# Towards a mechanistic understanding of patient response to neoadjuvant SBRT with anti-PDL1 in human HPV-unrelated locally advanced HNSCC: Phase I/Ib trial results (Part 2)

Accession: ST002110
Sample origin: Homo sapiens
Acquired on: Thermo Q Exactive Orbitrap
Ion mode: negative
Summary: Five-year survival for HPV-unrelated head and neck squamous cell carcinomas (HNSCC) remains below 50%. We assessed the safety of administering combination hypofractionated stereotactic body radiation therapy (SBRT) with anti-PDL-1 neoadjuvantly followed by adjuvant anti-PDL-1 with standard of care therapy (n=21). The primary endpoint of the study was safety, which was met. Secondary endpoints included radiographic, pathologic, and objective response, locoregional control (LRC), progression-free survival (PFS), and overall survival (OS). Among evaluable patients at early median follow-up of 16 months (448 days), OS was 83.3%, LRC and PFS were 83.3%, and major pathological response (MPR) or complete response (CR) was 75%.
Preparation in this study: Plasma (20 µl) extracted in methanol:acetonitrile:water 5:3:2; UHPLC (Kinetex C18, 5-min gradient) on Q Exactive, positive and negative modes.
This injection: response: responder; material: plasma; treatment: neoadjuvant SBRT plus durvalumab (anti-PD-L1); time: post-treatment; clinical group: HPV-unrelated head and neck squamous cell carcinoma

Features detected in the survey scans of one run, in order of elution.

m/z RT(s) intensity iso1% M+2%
206.928 49 4.2e4 - -
402.883 49 4.1e4 - -
378.922 49 3.5e4 - -
176.983 49 3.4e4 - -
129.018 49 2.9e4 - -
468.855 49 2.6e4 - -
160.934 49 2.4e4 - -
312.893 49 2.1e4 - -
444.894 49 2.0e4 - -
352.945 49 1.9e4 - -
290.950 49 1.2e4 - -
486.904 49 1.1e4 - -
378.865 49 1.1e4 - -
270.942 49 9.0e4 - -
150.961 49 8.4e4 - -
92.926 49 7.0e4 - -
164.977 49 6.9e4 - -
310.935 49 6.3e4 - -
144.974 49 6.1e4 - -
118.950 49 5.5e4 - -
230.986 49 4.3e4 - -
94.924 49 4.2e4 - -
244.963 49 3.6e4 - -
380.940 49 3.5e4 - -
272.901 49 3.3e4 - -
262.929 49 3.1e4 - -
115.000 49 2.6e4 - -
506.832 49 2.6e4 - -
156.964 49 2.2e4 - -
220.944 49 2.1e4 - -
124.982 49 1.9e4 - -
120.948 49 1.5e4 - -
226.931 49 1.5e4 - -
658.841 49 1.2e4 - -
148.982 49 9.8e3 - -
334.896 50 1.2e5 - -
400.868 50 7.2e4 - -
286.890 50 6.6e4 - -
376.907 50 3.7e4 - -
612.796 50 2.2e4 - -
416.899 50 2.1e4 - -
350.870 50 2.1e4 - -
328.901 50 1.8e4 - -
458.826 50 1.5e4 - -
416.842 50 1.5e4 - -
286.916 50 1.2e4 - -
354.859 50 1.2e4 - -
168.972 50 4.6e4 - -
310.877 50 2.9e4 - -
392.855 50 1.8e4 - -
264.926 50 1.1e4 - -
294.903 50 1.1e5 - -
182.988 50 5.6e4 - -
184.967 50 3.3e4 - -
206.949 50 2.6e4 - -
272.921 50 2.4e4 - -
140.977 50 2.1e4 - -
262.872 50 1.4e4 - -
347.885 50 1.1e4 - -
448.992 50 1.0e4 - -
198.965 50 9.5e3 - -
274.976 51 1.1e5 - -
268.924 51 9.6e4 - -
99.990 51 6.7e4 - -
220.918 51 5.7e4 - -
80.000 51 5.2e4 - -
66.008 51 4.9e4 - -
222.936 51 4.8e4 - -
352.862 51 3.7e4 - -
204.913 51 3.4e4 - -
288.887 51 2.1e4 - -
200.954 51 1.7e4 - -
107.011 51 1.5e4 - -
82.016 51 1.5e4 - -
83.000 51 1.5e4 - -
394.851 51 1.2e4 - -
302.864 51 1.1e4 - -
188.938 51 2.1e5 - -
180.925 51 1.5e5 - -
122.966 51 1.2e5 - -
74.960 51 7.2e4 - -
246.898 51 6.6e4 - -
166.956 51 6.4e4 - -
270.960 51 6.3e4 - -
182.922 51 4.9e4 - -
244.905 51 4.9e4 - -
292.943 51 4.6e4 - -
178.933 51 3.9e4 - -
222.915 51 3.3e4 - -
158.943 51 2.8e4 - -
138.998 51 2.7e4 - -
202.952 51 2.3e4 - -
184.949 51 2.2e4 - -
198.892 51 2.2e4 - -
224.915 51 2.1e4 - -
294.940 51 2.0e4 - -
248.895 51 2.0e4 - -
238.884 51 1.9e4 - -
262.907 51 1.7e4 - -
250.957 51 1.6e4 - -
200.889 51 1.5e4 - -
332.935 51 1.5e4 - -
264.908 51 1.4e4 - -
427.010 51 1.4e4 - -
196.899 51 1.3e4 - -
240.881 51 1.3e4 - -
250.975 51 1.3e4 - -
224.934 51 1.2e4 - -
290.902 51 1.1e4 - -
168.077 51 9.3e3 - -
318.966 51 8.4e3 - -
148.043 52 3.4e4 - -
314.927 52 2.3e4 - -
161.893 52 1.9e4 - -
405.028 52 1.8e4 - -
252.925 52 1.7e4 - -
116.958 52 1.4e4 - -
206.897 52 1.2e4 - -
280.920 52 1.1e4 - -
144.945 52 1.0e4 - -
242.041 52 1.7e4 - -
194.905 52 1.5e4 - -
135.030 53 8.7e4 - -
202.048 53 7.5e4 - -
243.062 53 4.6e4 - -
248.054 53 4.4e4 - -
198.074 53 1.8e5 - -
136.890 53 1.4e5 - -
170.079 53 6.8e4 - -
162.892 53 5.9e4 - -
248.978 53 4.8e4 - -
238.067 53 4.5e4 - -
212.090 53 4.3e4 - -
295.807 53 3.6e4 - -
115.002 53 2.9e4 - -
76.957 53 2.5e4 - -
188.045 53 2.3e4 - -
261.941 53 2.1e4 - -
227.056 53 2.0e4 - -
104.034 53 1.9e4 - -
158.892 53 1.9e4 - -
154.927 53 1.8e4 - -
137.891 53 1.7e4 - -
310.978 53 1.7e4 - -
276.044 53 1.6e4 - -
96.987 53 1.4e4 - -
315.924 53 1.3e4 - -
156.920 53 1.2e4 - -
152.938 53 1.2e4 - -
328.879 53 1.1e4 - -
238.946 53 9.3e3 - -
80.024 53 8.3e3 - -
255.087 54 7.0e4 - -
189.091 54 4.5e4 - -
156.894 54 3.1e4 - -
156.954 54 2.2e4 - -
178.902 54 1.7e4 - -
268.958 54 1.5e4 - -
228.975 54 1.4e4 - -
266.941 54 1.3e4 - -
118.941 54 1.2e4 - -
167.043 54 1.1e4 - -
204.944 54 1.1e4 - -
242.979 54 1.3e4 - -
116.948 54 1.2e4 - -
211.060 54 1.2e4 - -
116.078 54 8.9e3 - -
159.893 55 3.1e4 - -
656.726 55 2.7e4 - -
196.935 55 1.4e4 - -
848.752 55 8.8e3 - -
740.710 55 1.7e4 - -
293.942 56 2.4e4 - -
184.937 56 1.1e4 - -
115.990 56 8.7e3 - -
106.927 56 8.5e3 - -
207.945 56 8.2e3 - -
153.066 56 7.8e3 - -
91.029 56 2.0e5 - -
103.002 56 7.0e4 - -
90.970 56 6.1e4 - -
135.893 56 4.8e4 - -
156.942 56 2.4e4 - -
248.934 56 1.9e4 - -
716.747 56 1.7e4 - -
96.976 56 1.0e4 - -
96.044 56 1.0e4 - -
97.026 56 9.6e3 - -
98.954 57 1.1e4 - -
87.027 57 8.4e3 - -
253.809 57 1.0e5 - -
112.986 57 5.9e4 - -
187.006 57 5.6e4 - -
162.967 57 5.5e4 - -
132.981 57 5.0e4 - -
131.070 57 3.3e4 - -
692.703 57 2.2e4 - -
76.968 57 2.1e4 - -
718.728 57 2.0e4 - -
202.949 57 1.8e4 - -
91.930 57 9.8e3 - -
108.936 57 9.6e3 - -
146.045 57 9.2e3 - -
123.044 57 7.5e3 - -
346.993 57 7.3e3 - -
160.892 58 3.8e4 - -
132.899 58 2.4e4 - -
164.894 58 2.3e4 - -
226.830 58 2.2e4 - -
674.737 58 2.2e4 - -
303.952 58 1.6e4 - -
166.896 58 1.5e4 - -
95.979 58 1.4e4 - -
143.034 58 1.0e4 - -
126.943 58 9.6e3 - -
132.943 58 8.9e3 - -
212.932 58 8.7e3 - -
297.072 59 9.4e3 - -
173.986 60 1.7e4 - -
158.955 60 7.4e3 - -
634.744 61 1.7e5 12 -
196.842 61 1.3e5 - -
670.721 61 9.5e4 10 29
198.839 61 7.8e4 - -
400.865 61 3.4e4 - -
474.865 61 2.3e4 - -
826.771 61 2.0e4 - -
650.712 61 1.7e4 - -
200.836 61 1.5e4 - -
748.736 61 1.4e4 - -
288.778 61 1.3e4 - -
189.077 61 7.2e3 - -
686.690 61 6.8e3 - -
696.745 62 1.9e5 12 -
312.948 62 1.5e5 10 -
458.871 62 1.3e5 11 -
276.799 62 1.2e5 - -
612.762 62 7.3e4 - -
586.783 62 6.5e4 19 -
702.732 62 6.2e4 16 -
694.766 62 5.5e4 - -
486.865 62 5.0e4 - -
710.738 62 4.2e4 - -
696.716 62 3.2e4 - -
502.860 62 3.2e4 - -
648.739 62 2.6e4 - -
194.891 62 2.4e4 - -
462.842 62 2.1e4 - -
740.759 62 2.0e4 - -
742.721 62 1.9e4 - -
456.855 62 1.7e4 - -
168.998 62 1.7e4 - -
712.688 62 1.5e4 - -
730.699 62 1.5e4 - -
732.721 62 1.5e4 - -
726.744 62 1.3e4 - -
518.855 62 1.2e4 - -
756.735 62 1.1e4 - -
254.997 62 9.7e3 - -
358.953 62 9.6e3 - -
652.742 62 9.3e3 - -
870.848 62 9.0e3 - -
94.040 62 6.7e3 - -
107.011 62 1.4e4 - -
98.011 62 1.1e4 - -
120.019 62 4.6e4 - -
118.003 62 2.1e4 - -
161.986 62 2.1e4 - -
171.019 62 8.3e3 - -
144.019 62 7.3e3 - -
107.995 63 1.2e4 - -
145.014 63 9.1e3 - -
162.967 63 4.1e4 - -
134.972 63 2.3e4 - -
180.965 63 1.4e4 - -
232.975 63 1.0e4 - -
112.050 63 1.0e4 - -
198.970 63 8.9e3 - -
158.977 64 1.8e5 - -
201.025 64 1.7e5 10 12
84.989 64 1.3e5 - -
174.991 64 8.2e4 - -
130.982 64 7.5e4 13 -
144.998 64 6.7e4 14 19
159.014 64 3.6e4 16 37
189.006 64 3.4e4 - -
159.102 64 2.9e4 - -
102.987 64 2.5e4 - -
117.003 64 2.0e4 - -
236.971 64 2.0e4 - -
222.976 64 2.0e4 - -
164.038 64 1.6e4 - -
240.981 64 1.5e4 - -
74.992 64 1.1e4 - -
176.949 64 9.2e3 - -
258.994 64 9.1e3 - -
236.992 64 6.7e3 - -
131.035 65 1.5e4 - -
359.098 66 1.2e5 15 -
148.949 66 1.5e4 - -
134.972 66 1.5e4 - -
226.965 66 1.3e4 - -
129.018 66 1.1e4 - -
147.066 66 1.1e4 - -
120.953 66 1.0e4 - -
106.927 66 9.8e3 - -
302.952 66 9.4e3 - -
204.944 66 9.2e3 - -
142.061 66 6.3e3 - -
158.955 66 6.3e3 - -
208.921 66 5.8e3 - -
205.072 66 5.7e3 - -
280.920 66 9.6e3 - -
210.958 66 8.4e3 - -
273.053 66 8.1e3 - -
186.953 66 8.0e3 - -
274.957 66 7.5e3 - -
136.014 67 1.7e4 - -
218.959 67 5.9e3 - -
117.044 67 1.9e4 - -
154.025 68 6.3e3 - -
108.027 68 6.1e3 - -
281.103 68 5.7e4 - -
291.055 68 1.8e4 - -
222.089 68 1.4e4 - -
207.102 68 1.3e4 - -
260.941 68 1.1e4 - -
333.065 68 1.1e4 - -
316.967 68 7.2e3 - -
147.117 68 7.0e3 - -
262.939 68 6.4e3 - -
190.099 68 1.3e5 - -
319.050 68 4.5e4 15 -
274.972 68 4.0e4 - -
208.960 68 3.4e4 - -
251.092 68 2.4e4 - -
223.097 68 2.4e4 - -
228.964 68 2.2e4 - -
165.041 68 2.0e4 - -
246.977 68 2.0e4 - -
159.978 68 1.9e4 - -
303.072 68 1.9e4 - -
150.947 68 1.6e4 - -
411.129 68 1.5e4 - -
241.084 68 1.3e4 - -
184.976 68 1.3e4 - -
238.953 68 1.2e4 - -
315.038 68 1.0e4 - -
176.046 68 7.7e3 - -
205.086 68 7.7e3 - -
241.217 68 7.0e3 - -
346.960 68 6.7e3 - -
282.916 68 6.4e3 - -
172.976 68 6.2e3 - -
309.021 68 6.2e3 - -
137.054 68 6.0e3 - -
324.946 68 5.9e3 - -
313.075 69 1.2e4 - -
121.003 69 1.1e4 - -
124.998 69 9.7e3 - -
170.960 69 9.2e3 - -
123.030 69 9.2e3 - -
192.958 69 8.8e3 - -
149.034 69 8.5e3 - -
204.991 69 7.5e3 - -
325.067 69 1.4e4 - -
267.087 69 1.1e4 - -
230.982 69 8.4e3 - -
222.955 69 7.7e3 - -
226.927 69 7.0e3 - -
96.027 69 6.1e3 - -
282.106 70 1.0e4 - -
173.046 70 8.8e3 - -
166.899 70 8.2e3 - -
175.963 70 7.7e3 - -
264.943 70 7.4e3 - -
115.989 70 7.2e3 - -
203.982 71 6.4e3 - -
106.013 71 6.2e3 - -
142.995 72 5.8e3 - -
197.042 73 7.2e3 - -
153.066 73 5.7e3 - -
199.133 73 5.7e3 - -
114.029 74 1.1e4 - -
154.025 74 8.2e3 - -
90.008 74 7.4e4 - -
93.008 74 6.5e4 - -
124.014 74 5.6e4 - -
97.003 74 5.2e4 - -
94.003 74 3.3e4 - -
109.003 74 2.5e4 - -
121.998 74 1.4e4 - -
131.035 74 1.4e4 - -
107.011 74 1.1e4 - -
139.014 74 9.5e3 - -
145.014 74 5.6e3 - -
84.008 75 9.9e4 - -
108.019 75 8.9e4 - -
115.002 75 1.8e4 - -
124.998 75 8.8e3 - -
